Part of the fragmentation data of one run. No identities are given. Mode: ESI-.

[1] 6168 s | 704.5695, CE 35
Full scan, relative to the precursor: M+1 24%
# MZ  I(rel)
229.2389  36
404.3239  56
447.3014  37
449.3219  161
450.4098  220
476.3792  54
523.5383  35
533.4215  65
537.5445  35
579.0833  68
599.1990  33
603.6744  137
609.7040  43
615.0280  39
624.6585  68
636.2618  70
641.0130  43
641.8790  219
643.0104  42
644.3996  37
645.9583  100
646.6727  54
650.5474  110
658.1498  72
659.7513  624
660.6612  381
661.6835  34
662.6335  51
669.6795  78
670.5310  34
683.6597  100
685.5712  999
686.6346  831
687.6282  678
688.5056  420
689.6083  34

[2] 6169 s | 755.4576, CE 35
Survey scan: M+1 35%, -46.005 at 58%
# MZ  I(rel)
279.2565  30
353.2659  54
379.3102  37
404.8037  48
412.3613  53
469.3856  63
472.0295  73
501.4052  93
503.5177  37
546.5717  33
549.4739  48
550.5502  43
646.5805  86
661.8757  39
668.8006  33
696.1486  64
700.5466  79
701.6833  441
702.6968  999
709.6961  167
710.3884  767
711.6356  110
712.6555  83
720.2147  52
726.6379  47
735.9995  56
737.2349  171
738.2662  274
739.8714  68
753.9233  35

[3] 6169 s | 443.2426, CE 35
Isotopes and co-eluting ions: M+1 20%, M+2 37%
# MZ  I(rel)
141.1004  38
243.1816  113
255.0949  56
256.9653  75
267.0303  45
270.9902  64
285.2168  50
293.1046  450
294.1090  35
295.2385  40
297.2295  101
313.2275  37
337.2950  58
339.3308  208
353.3479  118
354.1175  39
355.4109  133
357.4130  183
368.3257  38
375.3422  75
381.4421  215
382.2989  115
383.2387  277
385.3443  89
389.8285  75
395.9503  38
397.3337  87
399.1394  400
400.2143  91
407.1842  403
409.2914  63
412.9745  172
414.2220  67
424.3244  263
425.4407  999
428.1358  66

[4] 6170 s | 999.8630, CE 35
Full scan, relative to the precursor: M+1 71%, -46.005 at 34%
# MZ  I(rel)
367.1627  39
630.7827  140
631.6947  39
663.7745  116
775.8980  71
817.8184  109
937.8353  62
939.4656  73
980.7899  224
982.5804  999
983.4849  212
984.9670  139
996.6064  160

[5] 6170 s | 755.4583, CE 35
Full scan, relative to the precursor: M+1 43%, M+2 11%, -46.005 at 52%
# MZ  I(rel)
377.1620  41
409.4203  93
424.4763  57
433.0606  57
447.4603  36
448.2253  40
465.5708  45
521.3413  33
533.2122  62
535.3885  75
550.7933  37
561.5781  35
567.4091  39
653.7589  33
668.6223  110
672.3736  39
678.3470  34
683.6791  53
695.8800  69
696.4822  48
697.4492  67
701.4445  384
702.6384  999
709.7281  533
710.3888  680
711.6803  189
712.7053  178
720.1769  84
721.8342  96
722.6977  51
728.9039  40
736.0744  48
737.5490  217
738.3212  117
738.9261  47
749.0976  60

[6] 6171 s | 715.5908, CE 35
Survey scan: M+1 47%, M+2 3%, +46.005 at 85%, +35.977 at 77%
# MZ  I(rel)
461.3455  379
462.3983  277
699.6028  557
700.5975  999

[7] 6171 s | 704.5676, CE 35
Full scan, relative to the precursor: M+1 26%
# MZ  I(rel)
393.0506  38
404.7230  76
434.3752  43
448.4271  117
449.4212  438
450.3685  210
475.2533  37
515.6216  41
561.2008  37
600.2795  59
601.4427  55
606.8653  53
614.4172  95
617.5884  42
632.6075  44
636.1155  126
641.8032  265
642.7934  79
644.0876  100
645.7025  102
646.5320  38
647.2010  38
650.4276  108
657.9781  133
659.7397  505
660.6830  385
661.8525  46
668.4265  57
676.4797  101
683.4138  48
684.9349  90
685.6208  945
686.6694  999
687.5752  698
688.5942  522
689.7253  147

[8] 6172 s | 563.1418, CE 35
# MZ  I(rel)
269.1079  999
431.1915  205
443.2253  46
503.4622  56
518.4466  33
519.5839  142
543.0464  159
545.5717  148

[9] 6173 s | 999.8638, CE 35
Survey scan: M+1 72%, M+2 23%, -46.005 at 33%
# MZ  I(rel)
630.8146  256
716.5374  215
730.5282  296
870.2416  107
895.0647  720
916.7339  789
924.3792  241
943.4723  228
956.7695  668
957.8242  229
960.6492  126
965.0243  400
967.3003  586
981.0768  242
982.2737  291
983.3442  999
995.8759  108

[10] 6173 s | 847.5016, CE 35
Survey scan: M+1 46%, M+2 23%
# MZ  I(rel)
683.5273  68
701.5447  999
829.5715  48

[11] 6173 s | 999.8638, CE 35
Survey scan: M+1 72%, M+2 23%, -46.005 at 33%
# MZ  I(rel)
507.3148  316
559.9418  126
579.8536  92
629.6075  410
731.2927  117
781.5946  140
787.2712  118
813.6920  101
874.0187  93
885.9923  235
909.8191  75
912.0747  171
936.7257  194
937.9059  112
941.8944  271
955.4673  193
957.3885  470
981.1025  194
983.2607  999
983.9741  829

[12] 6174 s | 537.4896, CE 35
# MZ  I(rel)
475.4953  951
476.4932  61
477.5372  34
479.4653  65
493.5068  121
519.5197  999
520.4930  56
521.3527  133
522.3926  52

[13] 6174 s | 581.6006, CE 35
# MZ  I(rel)
281.0006  44
381.2070  44
411.3858  31
451.5355  35
479.4931  44
493.3577  37
495.2901  33
507.3359  57
518.5004  46
519.6753  78
521.5742  188
523.4009  62
535.3437  88
537.4429  199
545.4266  81
547.6149  114
562.9370  149
563.5419  999
564.5502  46
565.4768  47

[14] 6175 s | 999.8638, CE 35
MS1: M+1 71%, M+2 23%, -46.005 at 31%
# MZ  I(rel)
495.6506  177
749.6791  93
790.0265  192
824.0020  89
847.7076  74
899.5132  55
913.6735  173
916.3857  74
922.3160  60
939.8636  252
957.6449  347
983.7709  999
984.6030  187

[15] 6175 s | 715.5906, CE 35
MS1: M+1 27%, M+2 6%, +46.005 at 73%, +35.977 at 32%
# MZ  I(rel)
461.3771  454
699.6066  999

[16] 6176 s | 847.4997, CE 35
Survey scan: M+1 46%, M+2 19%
# MZ  I(rel)
683.4588  77
701.4327  999
828.6626  42
829.7883  77

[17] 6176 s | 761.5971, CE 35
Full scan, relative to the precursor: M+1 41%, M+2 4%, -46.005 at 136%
# MZ  I(rel)
281.3304  32
339.2718  36
427.3181  32
477.5727  54
505.6131  41
507.3472  353
508.3165  170
535.2849  34
536.2668  45
575.6494  44
577.2920  63
663.6649  55
677.5740  49
683.7993  31
687.2668  99
687.8842  38
689.6899  40
699.6845  115
701.6882  151
703.0547  93
703.8334  103
706.0203  33
714.9485  34
715.6944  213
716.7111  92
717.7162  267
725.7278  200
727.4029  32
731.8564  32
740.6823  45
741.7296  31
743.0929  264
743.7496  999
744.6860  142
745.5896  369
746.7284  229

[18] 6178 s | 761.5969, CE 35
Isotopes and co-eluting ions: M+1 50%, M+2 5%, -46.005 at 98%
# MZ  I(rel)
327.0798  72
465.3613  68
507.2925  422
508.1609  212
523.6812  80
563.7432  40
571.8541  50
591.5493  61
615.3242  79
629.5606  74
633.3068  42
647.6251  83
659.6272  47
663.8539  68
672.9580  50
675.6793  48
689.7698  65
699.2468  39
699.8629  140
701.7245  111
703.5884  229
705.5639  44
715.5822  295
716.8116  160
717.7420  678
718.6349  69
719.7058  58
721.4650  88
725.6248  174
727.5339  50
741.1957  76
742.4644  72
743.6721  999
744.8068  350
745.6768  262
746.5322  107

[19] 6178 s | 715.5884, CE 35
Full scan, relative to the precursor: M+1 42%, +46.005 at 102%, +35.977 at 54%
# MZ  I(rel)
461.3571  455
699.6254  999

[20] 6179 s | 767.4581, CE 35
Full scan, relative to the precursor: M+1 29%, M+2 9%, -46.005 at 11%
# MZ  I(rel)
279.2567  32
507.4498  41
706.7664  60
707.6391  46
708.6050  31
721.3067  999
722.9788  36
723.6943  31
731.5466  35
748.7695  244
749.6293  163

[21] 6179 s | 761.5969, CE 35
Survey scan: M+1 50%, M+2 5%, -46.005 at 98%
# MZ  I(rel)
292.9796  71
369.4401  76
412.3506  43
445.3793  57
493.0303  72
495.1294  51
507.4858  349
508.4881  319
509.3484  205
604.4775  133
635.0343  92
635.8925  50
658.7265  56
664.6454  52
668.5097  42
674.7053  55
689.6280  64
699.8054  190
700.7543  374
702.3112  447
704.7565  173
710.4621  44
715.8536  182
716.5685  321
717.7828  166
718.6563  347
719.8907  98
726.3611  268
727.6326  61
731.6401  103
732.8990  97
742.9459  652
743.8444  984
744.7304  999
746.5980  237
747.4782  232

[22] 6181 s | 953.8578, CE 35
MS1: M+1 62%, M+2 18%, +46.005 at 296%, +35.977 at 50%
# MZ  I(rel)
699.5932  188
700.6780  614
938.9111  999

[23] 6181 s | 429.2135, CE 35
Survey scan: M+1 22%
# MZ  I(rel)
143.9463  116
158.8600  171
159.8828  32
160.9051  90
161.8999  54
175.9969  107
176.9275  55
393.3842  257
396.3905  80
399.3981  32
409.3425  58
410.6574  279
411.4008  999
414.3222  216

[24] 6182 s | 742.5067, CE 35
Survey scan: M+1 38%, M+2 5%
# MZ  I(rel)
412.2212  999
724.5587  141

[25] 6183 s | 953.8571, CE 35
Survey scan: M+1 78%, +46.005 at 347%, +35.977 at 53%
# MZ  I(rel)
699.7518  264
700.6083  624
938.3348  171
938.9766  999

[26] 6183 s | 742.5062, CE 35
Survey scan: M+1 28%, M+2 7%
# MZ  I(rel)
412.2623  999
723.6617  44
724.6147  112

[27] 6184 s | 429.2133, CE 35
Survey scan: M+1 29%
# MZ  I(rel)
142.9622  45
143.8595  127
158.8598  136
161.0156  115
162.0129  74
175.8659  118
176.9903  76
392.6994  43
393.3626  186
396.3313  84
399.3004  42
409.2816  35
410.4460  172
411.2231  999
413.7407  32
414.3606  344

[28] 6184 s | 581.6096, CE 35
# MZ  I(rel)
280.9815  39
331.1053  34
381.1403  50
465.5255  39
475.5103  31
479.5852  57
493.5362  64
507.5873  53
519.5221  185
520.8959  38
521.5754  136
523.4948  121
535.4139  71
537.3490  231
538.4173  30
539.4323  32
545.4054  49
547.6057  163
562.9196  71
563.5240  999
564.5063  78
565.4506  31

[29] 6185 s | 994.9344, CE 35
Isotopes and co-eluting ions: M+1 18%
# MZ  I(rel)
552.4113  360
611.5025  448
701.8265  273
723.5520  490
741.5599  527
840.4745  383
848.6895  336
930.1091  367
934.4186  527
941.8455  731
950.3744  383
965.3611  541
976.3090  862
977.8313  999

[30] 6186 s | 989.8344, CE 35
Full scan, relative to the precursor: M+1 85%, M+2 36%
# MZ  I(rel)
541.2447  266
730.4695  193
731.7649  235
736.2115  999
737.4937  163
739.4950  598
791.0748  266
834.8579  164
902.2065  555
930.7047  327
946.5295  193
954.6046  178
956.7598  730
972.9070  986

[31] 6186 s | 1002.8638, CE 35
# MZ  I(rel)
625.4079  708
697.6176  190
730.5942  150
788.1761  511
791.6520  583
846.7732  257
856.0569  609
894.8635  707
922.9036  415
929.4774  123
936.7451  322
940.5808  417
942.7229  628
958.9836  320
965.9760  310
984.2322  999
985.3359  137
985.9938  348
994.7631  769

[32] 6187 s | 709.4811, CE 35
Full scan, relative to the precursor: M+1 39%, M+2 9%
# MZ  I(rel)
279.2864  999
280.3002  318
387.4129  45
429.2930  56
447.3676  131
448.3351  35
665.6638  35
666.6237  42
691.5918  244
692.6671  85

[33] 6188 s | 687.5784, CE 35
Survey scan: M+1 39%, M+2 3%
# MZ  I(rel)
641.6327  999
669.3177  59

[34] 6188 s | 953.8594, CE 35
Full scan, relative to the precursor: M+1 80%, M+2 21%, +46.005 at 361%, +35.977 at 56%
# MZ  I(rel)
699.6000  935
937.8635  999

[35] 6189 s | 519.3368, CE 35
# MZ  I(rel)
264.9977  135
475.3357  359
476.3411  117
501.4173  999
502.5175  391
503.4167  338
504.4224  151

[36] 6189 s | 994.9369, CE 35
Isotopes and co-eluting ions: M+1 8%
# MZ  I(rel)
368.1974  125
651.6943  106
790.8225  78
926.6975  119
940.2803  195
959.6481  125
961.3506  88
976.2664  999
991.7264  144

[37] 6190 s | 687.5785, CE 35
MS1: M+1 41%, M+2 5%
# MZ  I(rel)
641.5822  999

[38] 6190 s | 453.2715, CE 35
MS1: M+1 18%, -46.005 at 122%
# MZ  I(rel)
391.4525  126
395.4089  36
407.2927  999
409.4121  48
434.7708  39
435.4879  192

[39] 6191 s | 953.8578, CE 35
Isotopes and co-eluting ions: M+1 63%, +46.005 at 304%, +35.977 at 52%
# MZ  I(rel)
699.5717  919
937.3098  120
937.9286  999

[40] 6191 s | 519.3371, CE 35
# MZ  I(rel)
265.0660  125
475.3425  327
476.4011  112
501.4228  999
502.4659  325
503.3795  399
504.4882  135

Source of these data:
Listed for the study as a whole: Petroselinum crispum, blank sample
MS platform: LTQ-FT (Thermo Fisher Scientific)
This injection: cultivar: Paramount; tissue: shoot; treatment: greenhouse grown; organism: Petroselinum crispum
Title: LC-MS analysis of parsley
